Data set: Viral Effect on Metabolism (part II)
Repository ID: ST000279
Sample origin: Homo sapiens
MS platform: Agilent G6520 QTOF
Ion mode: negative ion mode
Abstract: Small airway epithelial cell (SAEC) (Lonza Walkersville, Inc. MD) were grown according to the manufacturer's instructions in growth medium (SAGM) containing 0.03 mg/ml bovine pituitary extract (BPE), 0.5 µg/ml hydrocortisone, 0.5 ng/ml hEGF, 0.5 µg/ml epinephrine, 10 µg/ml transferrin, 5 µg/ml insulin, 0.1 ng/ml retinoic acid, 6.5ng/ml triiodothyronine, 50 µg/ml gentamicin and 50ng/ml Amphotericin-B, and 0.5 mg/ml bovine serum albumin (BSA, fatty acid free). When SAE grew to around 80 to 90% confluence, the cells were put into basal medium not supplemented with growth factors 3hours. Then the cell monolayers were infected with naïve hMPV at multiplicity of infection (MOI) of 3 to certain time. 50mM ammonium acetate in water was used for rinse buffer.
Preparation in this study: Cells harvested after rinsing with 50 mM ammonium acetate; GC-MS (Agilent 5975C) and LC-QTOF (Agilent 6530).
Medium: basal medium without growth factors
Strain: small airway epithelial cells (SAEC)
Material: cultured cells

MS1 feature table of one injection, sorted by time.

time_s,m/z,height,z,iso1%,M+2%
577,968.828,1.1e3,-,-,-
577,271.085,1.1e3,-,-,-
577,129.092,9.9e2,-,-,-
579,268.800,3.6e3,-,-,-
579,1034.991,1.4e3,-,-,-
580,474.919,2.6e3,-,-,-
580,150.886,2.6e3,-,-,-
580,579.164,1.8e3,-,-,-
580,113.035,1.4e3,-,-,-
580,648.793,1.4e3,-,-,-
580,305.076,1.0e3,-,-,-
581,486.895,1.3e3,-,-,-
581,760.714,1.2e3,-,-,-
581,114.022,1.2e3,-,-,-
581,960.841,1.0e3,-,-,-
581,375.993,1.0e3,-,-,-
582,504.033,1.2e3,-,-,-
582,201.042,1.2e3,-,-,-
582,326.759,1.1e3,-,-,-
582,804.936,1.0e3,-,-,-
583,152.938,1.4e3,-,-,-
583,187.991,1.3e3,-,-,-
583,189.042,1.1e3,-,-,-
583,320.030,1.1e3,-,-,-
583,1048.046,1.1e3,-,-,-
584,356.007,3.6e3,-,-,-
584,524.298,2.5e3,1,31,-
584,730.008,2.0e3,-,-,-
584,471.925,1.9e3,-,-,-
585,644.797,2.3e3,-,-,-
585,704.754,1.8e3,-,-,-
585,908.873,1.7e3,-,-,-
585,994.080,1.6e3,1,98,-
585,590.253,1.1e3,-,-,-
585,648.199,1.1e3,-,-,-
586,1051.040,3.6e3,-,-,-
586,702.757,1.5e3,-,-,-
587,844.927,2.6e3,-,-,-
587,162.838,2.0e3,-,-,-
587,419.082,1.5e3,-,-,-
587,1022.793,1.3e3,-,-,-
587,1165.965,1.2e3,-,-,-
588,1108.999,3.1e3,-,-,-
588,588.835,2.8e3,-,-,-
588,646.794,2.3e3,-,-,-
588,584.842,2.0e3,-,-,-
588,579.166,1.8e3,-,-,-
588,248.044,1.6e3,-,-,-
588,370.979,1.4e3,-,-,-
588,937.121,1.3e3,-,-,-
588,484.900,1.2e3,-,-,-
588,428.933,1.2e3,-,-,-
588,764.709,1.1e3,-,-,-
589,964.835,2.5e3,-,-,-
589,734.997,2.0e3,-,-,-
589,676.043,1.7e3,-,-,-
589,199.804,1.3e3,-,-,-
589,1024.791,1.1e3,-,-,-
589,1198.666,1.1e3,-,-,-
590,270.797,2.5e3,-,-,-
590,792.956,2.3e3,-,-,-
590,437.004,1.7e3,-,-,-
590,762.713,1.4e3,-,-,-
590,791.961,1.3e3,-,-,-
590,706.749,1.3e3,-,-,-
590,1052.041,1.3e3,-,-,-
590,211.071,1.2e3,-,-,-
590,1020.796,1.0e3,-,-,-
591,152.883,2.4e3,-,-,-
591,881.024,1.3e3,-,-,-
591,426.940,1.2e3,-,-,-
591,1108.004,1.1e3,-,-,-
591,642.800,1.1e3,-,-,-
592,1166.958,2.9e3,1,40,-
592,266.803,2.4e3,-,-,-
592,160.841,2.3e3,-,-,-
592,492.905,2.2e3,-,-,-
592,962.837,2.0e3,-,-,-
592,1053.037,1.7e3,-,-,-
592,436.942,1.6e3,-,-,-
592,687.020,1.5e3,-,-,-
592,201.035,1.4e3,-,-,-
592,902.881,1.4e3,-,-,-
592,746.977,1.3e3,-,-,-
592,1162.964,1.2e3,-,-,-
593,185.993,3.5e3,-,-,-
593,411.969,2.8e3,-,-,-
593,532.877,2.0e3,-,-,-
593,637.072,1.8e3,-,-,-
593,193.008,1.4e3,-,-,-
593,428.938,1.2e3,-,-,-
593,1110.002,1.1e3,-,-,-
594,118.970,3.2e3,-,-,-
594,906.876,2.7e3,1,26,-
594,378.981,1.4e3,-,-,-
594,494.901,1.2e3,-,-,-
594,132.919,1.0e3,-,-,-
595,559.125,3.0e3,-,-,-
595,904.879,2.7e3,-,-,-
595,1168.955,2.3e3,1,35,-
